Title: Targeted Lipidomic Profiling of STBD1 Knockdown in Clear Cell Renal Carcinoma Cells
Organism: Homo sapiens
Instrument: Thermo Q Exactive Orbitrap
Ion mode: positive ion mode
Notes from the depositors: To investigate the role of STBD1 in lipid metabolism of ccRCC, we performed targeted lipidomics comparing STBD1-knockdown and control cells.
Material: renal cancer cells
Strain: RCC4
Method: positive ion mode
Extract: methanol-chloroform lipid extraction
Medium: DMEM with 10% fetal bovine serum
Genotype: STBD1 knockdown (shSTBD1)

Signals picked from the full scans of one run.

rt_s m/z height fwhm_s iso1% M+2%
758 996.7335 2.6e6 7 63 20
758 974.7518 2.4e6 7 61 20
763 624.6293 2.0e6 8 42 10
764 647.4591 1.2e7 8 47 12
764 619.5277 9.2e6 8 40 9
764 1216.0668 8.9e5 7 78 33
767 645.5436 2.6e6 10 44 10
769 815.7011 1.7e6 16 51 14
779 670.6111 1.3e7 7 47 12
779 630.6187 6.0e6 7 50 -
779 648.6292 5.8e6 7 47 -
779 1318.2345 1.1e6 7 100 -
779 860.6953 1.0e6 7 53 18
779 686.5848 6.8e5 7 47 16
782 644.5954 3.6e6 8 43 9
783 834.6796 2.4e7 8 55 16
783 812.6976 1.3e7 6 51 16
783 794.6870 5.7e6 6 52 16
783 604.6030 2.8e6 6 47 10
783 622.6136 2.4e6 8 44 12
783 632.6325 1.7e6 8 44 14
783 1646.3712 1.5e6 5 111 63
783 650.6413 9.6e5 10 49 11
785 850.6548 9.3e5 8 51 26
785 802.6327 8.3e5 8 52 11
791 670.6113 2.8e6 8 48 11
791 648.6296 1.1e6 8 45 -
791 630.6189 1.1e6 8 44 -
793 906.2604 1.5e7 8 87 77
793 933.2708 2.3e6 8 83 72
798 565.6400 8.0e6 8 43 8
801 672.6272 2.0e6 8 46 11
801 650.6454 1.9e6 8 47 -
804 836.6961 4.4e6 8 52 16
804 814.7142 2.3e6 8 57 15
804 624.6298 9.7e5 7 42 10
804 646.6116 9.3e5 7 40 -
814 658.6121 1.1e6 7 45 12
824 605.5489 6.5e5 7 41 -
826 647.5593 3.1e6 8 45 11
831 482.9544 3.6e6 7 67 -
838 980.2794 1.4e7 6 96 90
838 1007.2895 1.9e6 6 96 90
839 698.6424 8.5e5 7 49 9
842 862.7109 8.0e5 8 56 19
844 672.6266 1.3e7 8 47 12
844 650.6448 7.8e6 6 48 11
844 632.6344 7.7e6 6 48 12
844 1322.2661 1.4e6 6 94 43
844 830.6638 1.2e6 8 55 16
844 751.7654 6.5e5 6 55 15
846 789.8042 7.7e5 103 55 -
865 652.6612 2.0e6 8 45 11
865 674.6430 2.0e6 8 47 11
877 1054.2983 1.3e7 6 103 100
877 1082.3089 1.8e6 6 95 58
877 1081.3084 1.7e6 6 - -
897 700.6585 7.0e5 7 47 10
898 533.5270 3.4e6 7 36 7
907 1128.3170 1.0e7 6 113 -
907 1155.3272 1.3e6 6 107 104
908 747.8067 1.0e6 7 53 12
925 550.5926 1.8e6 7 40 -
926 885.6734 3.6e6 6 67 21
926 880.7182 3.0e6 6 62 19
926 863.6916 2.3e6 6 64 23
928 1202.3361 8.3e6 6 119 -
928 1229.3470 7.5e5 6 114 -
943 561.5581 1.2e6 6 40 -
943 775.8379 1.2e6 6 54 -
944 1276.3555 6.9e6 5 124 -
944 1304.3670 7.1e5 5 110 86
952 601.5194 6.7e5 10 43 -
955 794.7232 2.9e6 8 61 19
955 799.6786 2.0e6 8 53 16
955 768.7076 2.0e6 6 54 -
955 773.6631 1.4e6 6 49 16
959 1350.3744 5.1e6 6 131 -
959 820.7390 2.1e6 8 58 18
959 825.6942 1.4e6 8 56 17
959 896.7704 9.5e5 11 66 -
960 846.7548 1.2e6 11 60 24
960 851.7101 8.3e5 10 60 18
963 719.5739 1.1e6 6 - -
963 369.3516 8.7e5 6 31 -
965 872.7705 1.8e6 8 60 24
965 603.5350 1.3e6 8 43 -
965 877.7258 9.2e5 8 63 18
966 922.7863 1.8e6 6 67 -
966 948.8020 1.0e6 6 73 -
966 927.7414 9.8e5 6 67 -
968 808.7389 7.8e5 8 54 19
970 1424.3920 2.7e6 5 132 -
971 803.8690 7.6e6 6 61 19
973 829.8826 2.1e6 9 59 -
973 929.7569 1.8e6 6 72 -
973 955.7726 7.9e5 6 61 -
975 924.8014 3.6e6 6 68 -
975 898.7857 2.8e6 6 62 -
975 950.8171 1.8e6 8 62 32
975 903.7417 1.5e6 8 62 -
976 913.8918 5.4e6 6 55 19
978 829.7983 2.3e8 6 56 17
978 834.7531 2.3e7 6 55 14
978 822.7545 2.0e7 8 59 19
978 570.5472 1.8e7 6 37 6
978 828.7926 1.7e7 6 - -
978 796.7388 1.0e7 4 52 18
978 523.4720 6.1e6 6 36 8
978 871.8455 4.1e6 6 60 22
978 857.8308 4.1e6 6 55 15
978 1646.5188 4.0e6 6 116 69
978 899.8765 3.9e6 6 55 18
978 850.7276 2.2e6 6 47 23
978 856.8099 2.0e6 6 - -
978 885.8604 1.8e6 6 88 20
978 843.8132 1.5e6 6 70 17
978 569.5407 1.4e6 6 - -
978 833.7463 1.2e6 6 - -
978 855.8135 1.0e6 6 - -
978 550.4912 7.3e5 4 - -
979 848.7699 2.0e7 6 60 19
979 827.7101 3.0e6 6 49 57
979 801.6945 1.3e6 6 36 -
979 577.5192 1.3e6 8 34 -
979 549.4877 1.1e6 8 - -
979 575.5030 7.7e5 6 25 -
979 551.5041 7.5e5 6 20 -
981 874.7856 9.1e6 8 65 22
981 853.7254 3.1e6 8 55 20
981 879.7411 2.6e6 8 58 20
981 1499.4115 2.5e6 5 - -
981 699.6645 1.3e6 6 - -
982 900.8015 3.9e6 11 65 25
984 905.7568 1.5e6 8 63 18
987 836.7702 4.4e6 6 56 18
987 810.7547 1.7e6 6 52 15
987 841.7256 1.6e6 6 62 19
987 369.3515 9.8e5 8 - -
989 862.7860 5.1e6 8 57 19
989 952.8328 4.8e6 8 66 24
989 927.8203 2.3e6 14 - -
989 888.8016 2.1e6 7 68 -
989 867.7413 1.7e6 8 57 18
989 1572.4299 1.2e6 5 154 -
989 893.7569 7.7e5 7 57 24
990 978.8484 2.0e6 8 77 31
990 957.7880 1.5e6 8 71 23
990 983.8042 6.6e5 6 69 23
992 931.7725 1.2e6 11 66 20
994 831.9004 4.7e6 6 64 -
994 926.8171 3.3e6 13 - -
997 850.7858 8.2e7 6 58 19
997 876.8014 7.9e7 6 61 21
997 824.7701 4.2e7 6 53 17
997 902.8169 2.6e7 6 68 25
997 881.7566 7.9e6 6 68 22
997 855.7409 7.9e6 6 62 15
997 577.5190 7.0e6 6 41 -
997 551.5034 6.1e6 6 44 10
997 829.7254 4.0e6 6 58 15
997 907.7723 2.9e6 8 64 23
997 603.5346 2.6e6 6 42 -
997 934.8792 1.5e6 6 69 18
997 892.8318 1.5e6 6 58 -
997 1648.4495 1.4e6 5 - -
997 918.8482 1.3e6 6 65 -
997 960.8955 1.2e6 6 74 22
997 920.8633 1.2e6 6 62 -
997 523.4721 1.0e6 6 23 -
997 946.8793 9.7e5 6 72 -
997 579.5336 9.0e5 6 35 -
997 908.8610 8.0e5 8 67 -
997 1715.5111 7.4e5 6 - -
997 897.7312 7.3e5 8 52 27
997 932.8636 6.7e5 8 63 -
997 906.8466 6.6e5 6 63 -
998 369.3514 2.5e6 5 30 -
998 744.6652 1.3e6 5 52 -
1000 928.8325 2.5e6 9 67 33
1000 910.8221 7.7e5 6 70 -
1001 933.7885 8.5e5 8 64 18
1005 864.8017 7.2e6 7 63 18
1005 890.8173 6.1e6 7 64 -
1005 838.7860 2.9e6 7 67 20
1005 869.7570 2.3e6 7 59 -
1005 895.7727 1.9e6 7 60 16
1005 916.8329 1.8e6 7 66 -
1005 808.7755 1.3e6 7 57 -
1005 509.4931 9.8e5 5 - -
1005 843.7414 8.7e5 7 54 -
1005 813.7306 8.7e5 7 64 -
1005 787.7152 7.7e5 5 - -
1005 959.8040 7.5e5 8 72 -
1005 535.5087 6.8e5 8 43 -
1005 985.8197 6.5e5 7 70 30
1005 1006.8795 6.5e5 8 94 -
1006 954.8486 3.6e6 8 64 -
1006 980.8641 2.8e6 8 66 25
1006 834.7912 1.3e6 6 63 19
